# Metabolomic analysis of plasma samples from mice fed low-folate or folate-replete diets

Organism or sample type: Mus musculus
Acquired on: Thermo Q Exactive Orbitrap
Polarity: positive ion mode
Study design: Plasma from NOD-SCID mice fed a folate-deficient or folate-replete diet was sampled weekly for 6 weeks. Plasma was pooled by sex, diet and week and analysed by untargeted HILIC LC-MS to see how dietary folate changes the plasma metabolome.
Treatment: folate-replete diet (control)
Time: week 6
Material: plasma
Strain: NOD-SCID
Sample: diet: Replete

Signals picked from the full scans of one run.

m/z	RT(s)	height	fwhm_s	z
836.411	313	1.8e5	26	-
156.066	313	1.4e5	23	-
119.073	313	1.2e5	5	-
328.139	314	3.6e5	24	-
101.071	314	1.1e5	31	-
497.343	314	1.0e5	14	-
701.558	314	9.7e4	18	-
900.799	314	8.7e4	8	-
188.092	314	7.4e4	19	-
189.073	315	3.8e5	14	-
168.138	315	2.4e5	182	-
139.098	315	1.7e5	18	-
842.734	315	1.5e5	25	-
250.988	315	1.2e5	17	-
173.117	315	1.0e5	24	-
84.508	315	9.2e4	8	-
121.028	315	9.0e4	10	-
251.054	315	8.4e4	48	-
401.247	315	8.4e4	18	-
262.144	315	7.8e4	12	-
834.093	316	8.7e5	44	-
366.210	316	1.3e5	16	-
243.149	316	8.4e4	12	-
200.092	316	8.4e4	16	-
193.159	316	8.3e4	20	-
240.123	316	7.4e4	10	-
212.177	318	2.2e5	44	-
103.087	318	1.6e5	20	-
276.144	318	1.1e5	18	-
251.000	318	1.0e5	20	-
92.046	318	1.0e5	17	-
255.134	318	1.0e5	17	-
212.075	318	9.8e4	11	-
168.113	318	8.3e4	17	-
212.033	318	6.9e4	18	-
835.410	319	5.8e5	32	3
312.128	319	1.6e5	11	-
757.555	319	8.9e4	16	-
244.118	319	8.2e4	13	-
193.088	319	7.8e4	5	-
92.639	319	6.9e4	8	-
522.356	319	6.7e4	10	-
144.066	320	3.6e5	23	-
132.066	320	3.6e5	20	-
237.123	320	1.5e5	18	-
210.113	320	8.9e4	49	-
98.060	320	8.5e4	19	-
168.069	321	6.5e5	95	-
228.098	321	6.3e5	17	1
314.088	321	1.6e5	10	-
621.313	321	1.3e5	21	-
270.316	321	8.9e4	19	-
800.614	321	8.5e4	10	-
186.113	321	7.8e4	12	-
149.071	321	7.5e4	14	-
573.314	322	4.1e5	43	1
140.118	322	1.7e5	98	-
175.123	322	1.1e5	13	-
126.055	322	1.0e5	22	-
113.048	322	9.7e4	17	-
396.916	322	9.4e4	25	-
201.087	322	9.1e4	14	-
84.509	322	9.0e4	11	-
331.002	322	8.7e4	30	-
212.128	322	8.6e4	22	-
836.544	322	7.9e4	5	-
391.960	322	7.1e4	16	-
154.123	322	7.0e4	34	-
455.188	324	7.8e5	16	-
294.155	324	5.4e5	40	1
439.185	324	2.6e5	22	-
250.080	324	1.3e5	22	-
136.062	324	1.3e5	25	-
128.954	324	1.2e5	17	-
227.139	324	1.1e5	19	-
92.008	324	1.0e5	7	-
213.196	324	8.1e4	25	-
137.096	325	8.1e4	7	-
178.086	325	8.1e4	19	-
244.111	325	7.3e4	13	-
142.098	325	7.3e4	29	-
207.057	325	7.2e4	25	-
148.097	326	3.8e5	21	-
120.066	326	8.7e4	14	-
164.092	326	8.4e4	19	-
123.040	326	8.2e4	30	-
85.076	327	3.6e5	16	-
430.302	327	2.1e5	34	-
210.899	327	1.0e5	52	-
212.897	327	9.5e4	29	-
136.087	327	9.1e4	16	-
429.132	328	9.8e5	33	1
170.118	328	7.7e4	14	-
166.098	330	6.3e5	156	-
130.159	330	5.3e5	16	1
456.192	330	1.4e5	16	-
459.143	330	8.1e4	26	-
324.845	332	3.6e5	18	-
182.027	332	3.2e5	17	-
326.844	332	1.5e5	20	-
132.096	332	1.3e5	12	-
415.776	332	7.2e4	9	-
405.199	333	1.6e5	40	-
186.185	333	1.4e5	28	-
413.778	333	8.0e4	11	-
140.071	334	8.6e4	32	-
190.117	334	7.6e4	14	-
217.034	336	1.4e5	13	-
303.968	336	9.4e4	11	-
258.108	336	7.8e4	20	-
411.780	336	7.8e4	9	-
305.966	336	7.1e4	8	-
262.165	337	7.2e5	23	1
121.072	337	5.7e5	14	-
215.035	337	2.3e5	15	-
261.121	337	1.2e5	16	-
76.076	338	8.3e5	4	-
144.102	338	7.1e5	38	1
322.847	338	3.2e5	17	-
371.217	338	7.9e4	14	-
146.060	340	3.3e5	17	-
235.050	340	2.7e5	14	-
221.035	340	2.7e5	15	-
139.112	340	9.9e4	15	-
152.949	340	8.5e4	14	-
132.098	342	4.9e5	15	-
231.074	342	4.5e5	16	-
370.233	342	2.7e5	27	-
316.136	342	2.1e5	28	-
223.033	342	1.5e5	12	-
237.048	342	1.2e5	16	-
132.110	342	1.0e5	6	-
514.312	343	5.3e5	26	1
173.129	343	3.3e5	20	-
146.118	343	1.5e5	15	-
174.055	343	1.3e5	18	-
329.142	343	8.8e4	13	-
219.174	343	8.4e4	36	-
136.076	344	5.6e5	19	-
85.076	344	3.4e5	3	-
94.065	344	1.7e5	17	-
521.329	344	1.2e5	21	-
303.228	344	1.1e5	15	-
163.087	344	1.1e5	20	-
115.123	344	8.7e4	30	-
226.118	344	8.7e4	19	-
90.065	344	7.7e4	22	-
705.581	344	6.7e4	22	-
377.251	344	6.7e4	7	-
183.083	344	6.7e4	19	-
138.116	345	6.2e5	17	-
133.099	345	2.7e5	14	-
91.107	345	2.3e5	16	-
193.069	345	1.4e5	19	-
837.613	345	9.5e4	16	-
362.138	345	7.7e4	19	-
120.056	345	7.3e4	24	-
872.449	346	3.3e5	14	-
132.106	346	3.0e5	12	-
85.028	346	1.9e5	6	-
229.118	346	1.7e5	22	-
301.172	346	1.3e5	19	-
86.951	346	9.7e4	20	-
228.232	346	8.0e4	30	-
380.173	346	7.1e4	13	-
176.066	347	4.6e5	19	-
87.399	347	2.3e5	21	-
139.076	347	1.1e5	22	-
180.146	347	9.9e4	15	-
280.121	347	7.0e4	17	-
872.781	348	2.2e5	14	1
874.119	348	1.9e5	10	-
129.066	348	1.8e5	29	-
933.457	348	1.7e5	12	-
84.396	348	1.5e5	23	-
874.454	348	1.4e5	15	3
677.210	348	9.6e4	12	-
90.066	348	9.4e4	8	-
773.587	348	8.8e4	12	-
229.199	348	8.4e4	21	-
835.410	350	6.7e5	19	-
871.446	350	5.4e5	14	3
116.107	350	2.9e5	15	-
303.071	350	1.2e5	13	-
140.082	350	1.1e5	21	-
216.098	350	1.1e5	15	-
92.008	350	9.7e4	21	-
142.050	350	9.5e4	13	-
87.511	350	9.4e4	16	-
331.002	350	8.7e4	8	-
387.153	350	8.5e4	19	-
796.583	350	8.4e4	7	-
87.044	350	8.2e4	14	-
236.916	350	8.1e4	10	-
98.984	350	7.6e4	12	-
732.552	350	7.3e4	23	-
164.071	351	1.8e5	19	-
77.073	351	1.8e5	15	-
187.058	351	1.6e5	12	-
84.508	351	1.2e5	30	-
